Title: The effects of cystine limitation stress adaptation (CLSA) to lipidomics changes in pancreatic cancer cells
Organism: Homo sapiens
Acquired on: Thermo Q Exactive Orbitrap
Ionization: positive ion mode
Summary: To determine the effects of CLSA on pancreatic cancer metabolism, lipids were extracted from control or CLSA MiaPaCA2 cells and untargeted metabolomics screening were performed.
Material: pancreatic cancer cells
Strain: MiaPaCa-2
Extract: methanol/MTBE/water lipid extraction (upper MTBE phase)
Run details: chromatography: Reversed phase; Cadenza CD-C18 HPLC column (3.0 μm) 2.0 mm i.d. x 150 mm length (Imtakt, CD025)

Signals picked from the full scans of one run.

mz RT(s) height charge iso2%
512.4158 242 4.3e5 - -
578.3898 242 4.2e5 - -
562.3590 242 3.9e5 - -
516.3172 242 3.6e5 - -
430.3530 244 6.4e5 - -
377.2727 244 4.9e5 - -
319.2311 244 3.4e5 - -
546.3571 246 4.5e5 - -
398.3633 246 4.1e5 - -
423.2786 246 3.5e5 - -
333.2103 246 3.3e5 - -
491.3611 249 1.9e6 - -
294.1919 249 6.0e5 - -
391.2521 249 5.9e5 - -
411.3664 249 4.6e5 - -
468.3896 249 4.4e5 - -
362.2900 249 3.5e5 - -
309.2425 251 2.5e6 - -
350.2175 251 1.2e6 - -
404.3010 251 1.1e6 - -
478.2650 251 4.7e5 - -
548.3434 251 4.7e5 - -
576.3745 251 4.4e5 - -
538.3587 251 4.3e5 - -
548.3072 251 4.3e5 - -
370.3318 251 4.0e5 - -
331.2309 251 3.9e5 - -
430.2438 251 3.4e5 - -
330.3366 251 3.3e5 - -
508.4005 253 4.6e5 - -
424.3634 253 4.6e5 - -
303.1996 253 4.3e5 - -
347.2623 253 4.0e5 - -
201.1123 253 3.9e5 - -
199.1888 253 3.5e5 - -
284.3313 255 1.5e6 1 -
314.1963 255 6.5e5 - -
405.3039 255 5.4e5 - -
320.2434 255 4.5e5 - -
422.3116 255 3.9e5 - -
168.1384 255 3.7e5 - -
302.3054 258 8.3e5 - -
167.0129 258 7.4e5 - -
288.1443 258 4.5e5 - -
406.2074 258 4.4e5 - -
240.2323 258 4.1e5 - -
486.3432 258 3.8e5 - -
426.2340 258 3.4e5 - -
496.3402 260 5.2e6 - -
408.2961 260 7.5e5 - -
556.4419 260 5.1e5 - -
262.1286 260 4.1e5 - -
330.3004 260 3.4e5 - -
402.3216 263 1.3e6 1 -
486.4159 263 8.3e5 - -
420.2229 263 4.9e5 - -
422.3265 263 4.0e5 - -
725.4140 266 3.1e6 - -
683.3671 266 1.5e6 - -
696.8810 266 5.8e5 - -
264.1807 266 5.3e5 - -
404.3523 266 4.7e5 - -
423.2936 266 3.9e5 - -
564.3384 266 3.8e5 - -
404.3377 266 3.6e5 - -
638.3084 268 1.5e6 - -
695.3590 268 6.3e5 - -
512.4161 268 6.3e5 - -
399.3586 268 4.7e5 - -
263.1578 268 4.6e5 - -
1014.5247 268 3.4e5 2 -
1290.6316 270 9.2e5 1 32
659.2875 270 8.1e5 - -
710.3948 272 4.7e6 1 14
530.3244 272 1.5e6 1 -
654.8340 272 8.6e5 - -
236.1494 272 3.8e5 - -
637.3045 274 4.0e6 - -
682.3640 274 2.4e6 - -
1374.7238 274 1.1e6 1 -
468.3901 274 9.5e5 - -
726.4170 274 8.3e5 - -
1360.7090 274 5.5e5 1 -
453.2527 274 4.0e5 - -
424.3632 277 1.1e6 - -
572.3715 277 4.1e5 - -
366.2126 277 4.0e5 - -
454.2926 277 3.6e5 - -
420.3111 279 3.5e6 1 -
408.3238 279 3.2e6 1 -
385.3426 279 4.8e5 - -
564.3018 279 4.2e5 - -
402.3582 279 3.9e5 - -
456.4047 279 3.9e5 - -
250.1286 279 3.6e5 - -
256.2635 279 3.6e5 - -
372.3473 282 1.3e6 1 -
269.0995 282 1.3e6 - -
508.4000 282 5.1e5 - -
270.3155 284 2.9e6 1 -
